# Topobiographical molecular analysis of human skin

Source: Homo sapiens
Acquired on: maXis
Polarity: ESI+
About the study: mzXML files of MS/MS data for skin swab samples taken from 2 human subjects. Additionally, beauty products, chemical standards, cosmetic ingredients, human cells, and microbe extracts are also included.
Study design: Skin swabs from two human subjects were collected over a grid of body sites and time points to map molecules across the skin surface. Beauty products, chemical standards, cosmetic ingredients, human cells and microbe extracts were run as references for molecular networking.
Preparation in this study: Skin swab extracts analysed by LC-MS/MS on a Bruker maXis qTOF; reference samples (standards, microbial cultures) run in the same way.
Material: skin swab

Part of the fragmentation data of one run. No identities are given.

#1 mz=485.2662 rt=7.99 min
105.031 | 81; 124.048 | 39; 140.078 | 39; 151.147 | 33; 179.097 | 33; 215.082 | 33; 225.072 | 52; 244.167 | 33; 465.409 | 100; 466.389 | 43

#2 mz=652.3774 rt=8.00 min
105.032 | 16; 111.043 | 13; 177.089 | 100; 178.093 | 16; 201.111 | 23; 313.236 | 58; 337.104 | 33; 377.195 | 53; 378.197 | 15; 513.341 | 19

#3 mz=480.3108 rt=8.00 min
105.032 | 16; 177.090 | 100; 178.095 | 12; 239.147 | 18; 269.213 | 8; 313.306 | 6; 341.266 | 17; 463.305 | 8; 463.398 | 60; 464.400 | 16

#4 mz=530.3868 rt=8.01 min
133.080 | 50; 234.156 | 54; 249.162 | 52; 255.199 | 58; 256.255 | 48; 284.198 | 50; 312.845 | 48; 313.859 | 50; 327.285 | 52; 497.377 | 100

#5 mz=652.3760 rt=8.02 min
101.060 | 14; 177.091 | 35; 243.176 | 11; 309.090 | 11; 313.235 | 27; 337.104 | 100; 338.105 | 33; 377.193 | 16; 378.197 | 16; 383.331 | 11

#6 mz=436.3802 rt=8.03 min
133.084 | 11; 151.095 | 3; 177.111 | 7; 195.121 | 26; 196.124 | 7; 225.255 | 2; 313.309 | 5; 419.370 | 100; 420.374 | 19; 421.373 | 6

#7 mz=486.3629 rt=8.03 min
123.041 | 80; 151.074 | 71; 173.084 | 69; 177.091 | 69; 215.130 | 100; 280.217 | 77; 345.139 | 69; 405.350 | 97; 449.318 | 71; 449.675 | 91

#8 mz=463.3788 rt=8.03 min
105.031 | 15; 106.036 | 5; 111.043 | 4; 129.053 | 5; 133.085 | 6; 177.089 | 100; 178.093 | 10; 239.147 | 7; 341.267 | 11; 342.269 | 4

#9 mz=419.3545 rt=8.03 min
117.089 | 18; 133.084 | 78; 141.160 | 17; 151.094 | 20; 153.168 | 13; 177.110 | 29; 183.207 | 14; 195.121 | 100; 196.132 | 16; 225.252 | 14

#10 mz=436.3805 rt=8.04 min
133.085 | 13; 177.110 | 7; 195.121 | 33; 196.126 | 2; 313.309 | 4; 419.371 | 100; 420.375 | 25; 421.381 | 4

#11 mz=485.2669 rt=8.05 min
105.031 | 47; 141.112 | 47; 177.092 | 100; 178.088 | 57; 195.122 | 42; 211.123 | 35; 225.074 | 39; 343.272 | 45; 405.354 | 97; 406.354 | 53

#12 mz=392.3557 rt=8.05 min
97.099 | 4; 133.085 | 22; 134.088 | 5; 151.095 | 100; 152.098 | 10; 225.254 | 6; 251.043 | 3; 313.307 | 13; 375.345 | 83; 376.349 | 20

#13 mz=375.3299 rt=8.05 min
89.866 | 7; 91.054 | 6; 103.036 | 7; 107.069 | 12; 133.084 | 28; 141.164 | 7; 151.094 | 100; 174.973 | 9; 198.998 | 8; 350.944 | 7

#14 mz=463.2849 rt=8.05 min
105.033 | 25; 107.036 | 5; 111.043 | 8; 123.042 | 5; 129.051 | 11; 177.089 | 100; 195.118 | 5; 269.211 | 7; 341.266 | 25; 419.371 | 13

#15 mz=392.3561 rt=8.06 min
133.085 | 46; 151.095 | 100; 152.097 | 6; 225.260 | 5; 251.047 | 4; 269.282 | 4; 313.309 | 10; 375.346 | 92; 376.348 | 30; 377.352 | 5

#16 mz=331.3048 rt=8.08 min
105.032 | 14; 107.069 | 18; 113.133 | 4; 121.101 | 5; 141.161 | 4; 148.849 | 6; 149.059 | 100; 150.063 | 14; 263.979 | 5; 308.902 | 5

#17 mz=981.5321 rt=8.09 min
111.040 | 63; 201.107 | 69; 273.173 | 45; 341.266 | 58; 441.209 | 69; 496.270 | 65; 509.308 | 100; 641.313 | 85; 709.420 | 74; 763.464 | 58

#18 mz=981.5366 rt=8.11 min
101.058 | 86; 365.133 | 64; 439.372 | 70; 441.212 | 75; 495.268 | 75; 507.352 | 70; 509.305 | 68; 695.353 | 95; 709.410 | 100; 841.410 | 61

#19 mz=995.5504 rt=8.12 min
129.055 | 53; 473.261 | 55; 523.295 | 100; 549.339 | 52; 695.391 | 55; 724.396 | 53; 763.447 | 95; 869.443 | 58; 910.507 | 53; 992.644 | 58

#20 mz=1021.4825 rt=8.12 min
129.052 | 26; 177.087 | 48; 202.118 | 27; 378.201 | 29; 600.289 | 27; 799.385 | 100; 800.389 | 63; 817.393 | 79; 818.403 | 50; 819.417 | 33

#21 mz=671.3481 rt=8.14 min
105.031 | 61; 141.116 | 51; 149.061 | 100; 181.119 | 41; 189.164 | 49; 250.158 | 43; 263.091 | 46; 343.152 | 59; 365.141 | 71; 383.207 | 85

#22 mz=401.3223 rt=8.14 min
95.086 | 36; 105.067 | 57; 133.097 | 43; 145.097 | 33; 149.131 | 30; 215.093 | 28; 291.268 | 38; 383.331 | 29; 399.246 | 100; 399.293 | 31

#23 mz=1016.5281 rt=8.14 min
177.091 | 100; 183.097 | 21; 255.157 | 37; 377.193 | 21; 777.401 | 66; 778.408 | 26; 799.387 | 50; 817.401 | 37; 999.551 | 47; 1001.539 | 22

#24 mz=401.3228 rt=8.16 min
111.112 | 53; 123.117 | 49; 135.080 | 47; 145.101 | 64; 146.068 | 49; 159.118 | 49; 197.127 | 58; 201.119 | 53; 291.262 | 100; 399.251 | 89

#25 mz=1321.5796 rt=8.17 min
177.089 | 79; 377.191 | 100; 378.194 | 58; 799.391 | 65; 945.441 | 81; 999.481 | 66; 1316.690 | 50; 1317.687 | 77; 1318.685 | 57; 1319.690 | 55

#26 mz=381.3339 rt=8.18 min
141.161 | 100; 151.144 | 47; 157.101 | 37; 159.117 | 40; 199.150 | 82; 201.163 | 61; 205.196 | 39; 223.141 | 48; 255.222 | 52; 261.253 | 39

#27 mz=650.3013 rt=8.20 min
105.032 | 12; 123.041 | 13; 177.089 | 100; 178.092 | 19; 201.111 | 21; 327.250 | 15; 337.102 | 84; 338.107 | 20; 377.192 | 57; 378.199 | 12

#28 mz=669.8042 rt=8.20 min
177.089 | 100; 327.247 | 35; 377.194 | 30; 378.201 | 31; 497.779 | 31; 500.757 | 37; 597.826 | 31; 666.418 | 35; 667.359 | 35; 667.855 | 68

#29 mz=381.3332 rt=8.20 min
99.117 | 38; 141.162 | 100; 145.099 | 71; 147.115 | 38; 151.098 | 38; 159.115 | 48; 201.162 | 51; 213.158 | 54; 221.218 | 39; 223.139 | 70

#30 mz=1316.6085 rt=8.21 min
105.030 | 28; 177.089 | 63; 183.101 | 19; 201.111 | 39; 255.158 | 20; 377.196 | 100; 378.193 | 29; 383.199 | 26; 577.293 | 38; 999.506 | 22

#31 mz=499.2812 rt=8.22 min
117.090 | 77; 177.090 | 100; 193.086 | 71; 223.100 | 71; 241.108 | 71; 251.169 | 81; 253.212 | 74; 342.816 | 94; 451.347 | 74; 497.364 | 90

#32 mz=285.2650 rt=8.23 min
97.065 | 62; 103.074 | 100; 117.087 | 63; 125.091 | 75; 131.107 | 82; 149.130 | 70; 153.120 | 39; 181.158 | 49; 247.242 | 47; 283.141 | 48

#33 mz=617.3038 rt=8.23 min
142.937 | 62; 195.055 | 32; 239.084 | 100; 497.380 | 66; 513.376 | 45; 537.377 | 45; 538.463 | 35; 607.441 | 29; 609.409 | 33; 615.450 | 42

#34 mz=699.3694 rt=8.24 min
105.030 | 6; 151.074 | 5; 163.073 | 13; 173.129 | 4; 191.020 | 4; 200.128 | 4; 328.131 | 4; 337.103 | 100; 338.107 | 30; 339.111 | 4

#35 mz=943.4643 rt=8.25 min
177.087 | 86; 199.165 | 68; 365.137 | 100; 366.139 | 55; 546.223 | 71; 599.286 | 62; 745.354 | 80; 821.482 | 64; 939.559 | 79; 940.554 | 73

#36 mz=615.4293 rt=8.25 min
89.060 | 37; 117.094 | 39; 124.081 | 35; 277.190 | 37; 337.102 | 100; 355.907 | 37; 387.151 | 38; 481.292 | 41; 537.433 | 46; 607.940 | 38

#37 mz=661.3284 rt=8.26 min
123.078 | 65; 142.942 | 56; 195.048 | 40; 239.086 | 71; 261.098 | 55; 269.243 | 61; 337.729 | 40; 365.138 | 100; 366.136 | 61; 541.408 | 71

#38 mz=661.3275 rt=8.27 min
142.936 | 41; 239.088 | 66; 243.117 | 34; 265.101 | 38; 301.135 | 41; 309.275 | 41; 365.137 | 63; 541.402 | 100; 542.402 | 76; 659.447 | 31

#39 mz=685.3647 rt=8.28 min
120.088 | 58; 149.060 | 90; 177.087 | 83; 321.110 | 67; 347.195 | 94; 366.148 | 67; 379.188 | 58; 559.404 | 67; 559.441 | 100; 665.412 | 62

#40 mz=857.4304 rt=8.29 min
105.033 | 52; 177.089 | 100; 178.089 | 42; 201.111 | 53; 313.241 | 66; 365.139 | 63; 377.191 | 49; 423.191 | 42; 513.338 | 49; 745.335 | 53

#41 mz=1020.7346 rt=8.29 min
117.090 | 31; 173.153 | 100; 231.198 | 68; 233.170 | 33; 289.254 | 23; 347.283 | 31; 349.262 | 25; 439.351 | 31; 799.391 | 28; 1003.769 | 26

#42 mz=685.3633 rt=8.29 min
105.032 | 40; 177.089 | 100; 261.108 | 35; 309.279 | 37; 325.199 | 32; 341.269 | 57; 378.201 | 32; 559.415 | 43; 603.448 | 39; 604.450 | 32

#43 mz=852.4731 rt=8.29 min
105.031 | 52; 111.043 | 33; 129.052 | 32; 177.090 | 100; 201.109 | 85; 313.236 | 35; 377.192 | 54; 513.339 | 54; 713.434 | 40; 745.337 | 33

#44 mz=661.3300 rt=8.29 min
177.087 | 41; 193.037 | 20; 239.087 | 20; 311.184 | 20; 341.271 | 20; 365.131 | 36; 537.368 | 24; 541.406 | 100; 542.408 | 22; 659.478 | 21

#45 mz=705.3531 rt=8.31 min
163.075 | 7; 309.125 | 6; 337.116 | 7; 365.134 | 100; 366.137 | 20; 585.432 | 31; 586.437 | 11; 601.427 | 6; 702.364 | 13; 703.365 | 6

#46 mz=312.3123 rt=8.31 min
105.030 | 46; 121.101 | 42; 149.060 | 100; 149.130 | 44; 167.142 | 54; 175.144 | 52; 191.102 | 50; 215.175 | 44; 219.218 | 50; 228.132 | 48

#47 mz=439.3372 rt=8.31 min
105.032 | 52; 107.084 | 57; 119.081 | 64; 121.099 | 50; 133.100 | 55; 135.115 | 68; 149.090 | 100; 187.111 | 52; 188.151 | 55; 288.241 | 80

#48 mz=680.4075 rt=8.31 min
105.031 | 33; 111.041 | 17; 177.089 | 100; 337.103 | 47; 341.267 | 57; 365.133 | 84; 366.137 | 34; 377.194 | 64; 541.371 | 21; 598.491 | 26

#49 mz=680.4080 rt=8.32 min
177.089 | 100; 178.093 | 11; 337.102 | 30; 341.266 | 55; 342.270 | 13; 365.135 | 56; 366.135 | 13; 377.194 | 36; 541.372 | 17; 663.406 | 10

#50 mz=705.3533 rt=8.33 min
239.086 | 7; 243.114 | 7; 283.107 | 8; 365.135 | 100; 366.139 | 20; 585.431 | 25; 586.437 | 11; 587.443 | 11; 702.369 | 12; 703.370 | 10

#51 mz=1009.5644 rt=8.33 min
215.127 | 55; 221.138 | 64; 301.200 | 64; 303.156 | 61; 573.363 | 80; 683.353 | 80; 897.480 | 98; 911.624 | 100; 1005.635 | 55; 1005.885 | 57

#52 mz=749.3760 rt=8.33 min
173.153 | 23; 231.195 | 25; 239.079 | 17; 337.106 | 17; 343.151 | 18; 385.286 | 19; 629.464 | 100; 630.454 | 66; 743.549 | 20; 747.639 | 17

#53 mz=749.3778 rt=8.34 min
173.155 | 53; 231.193 | 42; 239.081 | 35; 269.717 | 37; 309.279 | 29; 385.279 | 36; 629.460 | 100; 630.464 | 35; 648.472 | 58; 649.479 | 30

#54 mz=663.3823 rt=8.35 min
105.033 | 26; 177.088 | 100; 341.265 | 69; 342.270 | 43; 365.132 | 28; 377.193 | 82; 378.201 | 17; 541.375 | 27; 626.472 | 14; 661.350 | 20

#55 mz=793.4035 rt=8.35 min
163.076 | 32; 309.281 | 36; 365.129 | 40; 396.280 | 27; 435.349 | 29; 673.486 | 100; 674.489 | 46; 692.509 | 78; 693.491 | 45; 714.556 | 30

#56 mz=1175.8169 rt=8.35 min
201.112 | 8; 397.383 | 24; 398.385 | 16; 594.471 | 7; 595.485 | 6; 596.479 | 5; 599.425 | 100; 600.428 | 40; 601.430 | 13; 602.451 | 5

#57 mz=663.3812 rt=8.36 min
105.031 | 10; 111.040 | 9; 177.089 | 100; 178.095 | 12; 269.246 | 14; 341.267 | 42; 342.270 | 13; 377.191 | 28; 378.200 | 12; 541.370 | 18

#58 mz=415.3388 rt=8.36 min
109.103 | 100; 116.117 | 51; 141.089 | 73; 199.153 | 42; 209.125 | 42; 213.152 | 49; 273.182 | 47; 373.788 | 44; 413.186 | 51; 413.265 | 55

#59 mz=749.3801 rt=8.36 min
115.109 | 38; 117.091 | 27; 309.202 | 28; 337.106 | 55; 365.292 | 31; 629.455 | 100; 738.105 | 30; 743.565 | 28; 746.651 | 38; 747.646 | 28

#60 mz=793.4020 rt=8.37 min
97.098 | 38; 277.190 | 37; 365.137 | 100; 366.129 | 58; 477.353 | 38; 673.480 | 89; 673.542 | 38; 691.494 | 42; 692.499 | 48; 766.074 | 40

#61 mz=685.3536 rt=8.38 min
105.032 | 48; 111.044 | 27; 129.049 | 28; 163.074 | 28; 177.088 | 100; 341.274 | 33; 342.269 | 41; 563.344 | 33; 667.526 | 33; 669.495 | 30

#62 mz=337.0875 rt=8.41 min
97.098 | 84; 114.084 | 71; 151.095 | 97; 157.005 | 74; 168.868 | 87; 212.198 | 71; 275.250 | 74; 282.274 | 94; 319.259 | 71; 321.317 | 100

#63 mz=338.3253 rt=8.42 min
97.065 | 32; 101.060 | 30; 111.114 | 51; 139.146 | 30; 254.247 | 48; 299.287 | 40; 303.298 | 74; 319.266 | 36; 321.313 | 100; 322.310 | 33

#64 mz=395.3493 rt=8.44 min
105.069 | 23; 131.085 | 37; 133.100 | 32; 145.098 | 25; 147.114 | 23; 159.115 | 38; 215.175 | 25; 255.207 | 33; 290.297 | 22; 393.296 | 100

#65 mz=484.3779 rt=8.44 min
99.040 | 9; 133.101 | 15; 141.110 | 18; 147.113 | 18; 175.110 | 22; 185.017 | 9; 193.119 | 33; 194.123 | 13; 211.131 | 100; 265.094 | 9

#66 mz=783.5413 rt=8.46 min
140.085 | 5; 149.019 | 6; 261.097 | 5; 279.156 | 6; 371.316 | 6; 377.312 | 7; 393.294 | 100; 394.298 | 45; 413.264 | 46; 414.269 | 14

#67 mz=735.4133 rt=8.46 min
97.102 | 9; 185.112 | 11; 217.159 | 8; 221.097 | 9; 301.221 | 7; 365.134 | 100; 366.138 | 25; 367.135 | 10; 425.338 | 8; 577.518 | 7

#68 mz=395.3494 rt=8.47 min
117.066 | 55; 133.098 | 78; 145.099 | 100; 157.098 | 40; 159.113 | 87; 173.131 | 47; 201.160 | 42; 255.206 | 40; 275.268 | 60; 393.297 | 59

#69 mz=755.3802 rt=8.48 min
115.113 | 4; 236.177 | 4; 243.175 | 5; 248.152 | 4; 301.217 | 4; 321.245 | 4; 365.133 | 100; 366.137 | 38; 367.146 | 14; 753.588 | 5

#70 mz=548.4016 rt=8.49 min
173.150 | 38; 231.192 | 24; 295.227 | 19; 298.739 | 20; 337.103 | 18; 539.911 | 100; 540.412 | 65; 540.915 | 35; 542.386 | 22; 543.382 | 18

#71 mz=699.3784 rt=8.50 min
145.093 | 61; 149.098 | 59; 163.074 | 100; 177.090 | 98; 233.071 | 61; 233.192 | 76; 239.267 | 66; 373.089 | 61; 400.268 | 63; 420.297 | 66

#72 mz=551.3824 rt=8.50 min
173.150 | 22; 214.153 | 22; 347.275 | 20; 539.910 | 28; 540.413 | 58; 542.386 | 36; 543.403 | 18; 548.426 | 48; 548.925 | 100; 549.428 | 30

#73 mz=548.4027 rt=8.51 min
115.109 | 12; 117.089 | 11; 173.152 | 30; 270.222 | 12; 301.210 | 13; 539.910 | 100; 540.411 | 44; 540.916 | 43; 541.418 | 20; 542.389 | 15

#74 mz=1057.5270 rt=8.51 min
177.090 | 100; 201.108 | 80; 313.233 | 79; 377.190 | 59; 481.274 | 67; 681.380 | 69; 745.347 | 63; 799.390 | 71; 1053.616 | 86; 1054.685 | 59

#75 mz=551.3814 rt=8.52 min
173.151 | 46; 231.193 | 25; 539.912 | 46; 540.416 | 47; 540.910 | 50; 542.393 | 33; 542.889 | 41; 548.422 | 100; 548.923 | 53; 549.426 | 62

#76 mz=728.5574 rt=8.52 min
337.102 | 100; 338.104 | 24; 339.102 | 8; 340.112 | 11; 365.136 | 15; 459.267 | 8; 711.558 | 23; 712.571 | 9; 725.584 | 8; 726.580 | 8

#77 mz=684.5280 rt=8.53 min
223.147 | 28; 283.176 | 29; 355.278 | 47; 365.133 | 45; 366.140 | 48; 369.263 | 28; 397.242 | 29; 415.249 | 29; 667.534 | 100; 681.561 | 47

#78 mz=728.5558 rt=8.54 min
141.117 | 4; 179.831 | 5; 180.125 | 4; 191.022 | 4; 337.102 | 100; 337.192 | 4; 338.105 | 24; 365.138 | 5; 688.459 | 4; 726.576 | 5

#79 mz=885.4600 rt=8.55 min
177.092 | 100; 356.770 | 35; 378.189 | 42; 379.220 | 35; 461.262 | 38; 545.234 | 43; 572.382 | 64; 745.341 | 74; 746.346 | 37; 881.555 | 47

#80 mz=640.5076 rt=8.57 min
133.084 | 42; 305.212 | 27; 325.201 | 44; 337.110 | 49; 365.136 | 36; 371.227 | 70; 385.369 | 34; 623.506 | 100; 624.515 | 68; 625.519 | 48

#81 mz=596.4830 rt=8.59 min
177.110 | 15; 185.082 | 9; 310.307 | 15; 327.200 | 22; 341.335 | 12; 563.499 | 11; 579.484 | 100; 580.489 | 23; 581.483 | 10; 593.419 | 9

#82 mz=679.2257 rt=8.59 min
283.261 | 6; 337.102 | 61; 338.104 | 14; 339.108 | 6; 365.133 | 100; 366.136 | 28; 367.136 | 6; 677.369 | 5; 677.490 | 6; 677.617 | 5

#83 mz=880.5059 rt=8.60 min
105.033 | 22; 111.043 | 25; 129.051 | 17; 177.090 | 100; 201.110 | 21; 341.267 | 36; 342.271 | 18; 377.194 | 37; 541.372 | 26; 863.514 | 18

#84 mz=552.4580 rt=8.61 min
117.092 | 8; 133.083 | 13; 177.110 | 11; 283.172 | 22; 341.339 | 23; 365.133 | 10; 385.362 | 10; 535.455 | 100; 536.463 | 21; 537.462 | 11

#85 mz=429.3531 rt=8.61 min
105.068 | 97; 109.101 | 79; 111.114 | 79; 121.101 | 79; 133.098 | 100; 159.113 | 88; 189.158 | 79; 261.185 | 85; 393.344 | 79; 411.352 | 97

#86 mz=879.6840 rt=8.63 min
105.034 | 12; 177.091 | 25; 341.266 | 26; 365.138 | 13; 377.191 | 14; 401.215 | 11; 451.351 | 100; 452.355 | 31; 469.361 | 34; 533.381 | 14

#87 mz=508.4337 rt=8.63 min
97.097 | 9; 133.084 | 37; 177.111 | 14; 189.129 | 9; 239.147 | 23; 243.102 | 12; 341.338 | 10; 491.428 | 100; 492.432 | 22; 493.427 | 12

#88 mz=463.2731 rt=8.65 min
133.084 | 7; 141.110 | 7; 177.111 | 19; 195.121 | 29; 239.145 | 6; 255.256 | 7; 341.343 | 7; 396.368 | 6; 447.403 | 100; 448.405 | 26

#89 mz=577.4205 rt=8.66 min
115.108 | 46; 117.090 | 39; 261.105 | 43; 337.104 | 100; 338.112 | 44; 338.312 | 49; 568.932 | 88; 569.439 | 96; 571.406 | 43; 571.917 | 47

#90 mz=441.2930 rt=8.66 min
117.068 | 10; 121.101 | 9; 130.056 | 8; 147.119 | 8; 175.013 | 100; 176.021 | 15; 193.028 | 11; 215.157 | 10; 301.150 | 13; 439.397 | 9

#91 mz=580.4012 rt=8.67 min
173.153 | 12; 272.193 | 13; 563.404 | 10; 568.930 | 22; 569.433 | 19; 569.938 | 12; 571.913 | 15; 577.406 | 100; 577.948 | 45; 578.411 | 53

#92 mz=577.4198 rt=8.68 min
173.152 | 71; 261.104 | 18; 337.100 | 35; 568.933 | 100; 569.434 | 78; 569.933 | 22; 570.438 | 22; 570.952 | 19; 571.409 | 18; 571.911 | 33

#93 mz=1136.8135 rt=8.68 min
115.111 | 100; 117.092 | 64; 173.152 | 97; 233.184 | 59; 275.132 | 67; 521.217 | 92; 533.379 | 62; 552.286 | 62; 573.345 | 59; 1066.369 | 69

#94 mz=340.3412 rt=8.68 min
105.032 | 31; 106.035 | 12; 135.002 | 12; 163.075 | 60; 218.001 | 11; 270.963 | 11; 299.106 | 20; 313.204 | 14; 338.107 | 100; 338.164 | 11

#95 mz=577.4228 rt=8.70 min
115.109 | 23; 117.091 | 22; 173.152 | 45; 231.195 | 23; 337.102 | 28; 365.134 | 20; 568.932 | 100; 569.433 | 93; 569.934 | 21; 571.406 | 28

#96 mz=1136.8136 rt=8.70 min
115.112 | 44; 117.088 | 73; 131.083 | 44; 141.110 | 54; 265.140 | 44; 297.279 | 50; 337.101 | 100; 347.207 | 50; 349.036 | 46; 574.141 | 46

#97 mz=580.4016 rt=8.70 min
115.112 | 16; 173.151 | 29; 231.192 | 16; 568.930 | 54; 569.432 | 41; 571.410 | 19; 571.913 | 23; 577.445 | 99; 577.948 | 100; 578.448 | 57

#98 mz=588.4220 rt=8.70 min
101.058 | 8; 111.044 | 12; 201.110 | 25; 241.174 | 9; 313.235 | 100; 314.239 | 21; 329.160 | 9; 441.278 | 6; 459.293 | 7; 571.417 | 15

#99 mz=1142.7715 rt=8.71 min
145.110 | 24; 169.051 | 24; 343.004 | 24; 619.477 | 26; 702.450 | 31; 973.482 | 24; 1137.858 | 73; 1138.872 | 100; 1139.869 | 27; 1140.858 | 39

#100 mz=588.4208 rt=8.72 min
111.043 | 19; 129.051 | 10; 201.110 | 23; 241.179 | 7; 283.260 | 6; 313.236 | 100; 314.240 | 19; 331.243 | 9; 459.291 | 8; 571.424 | 7
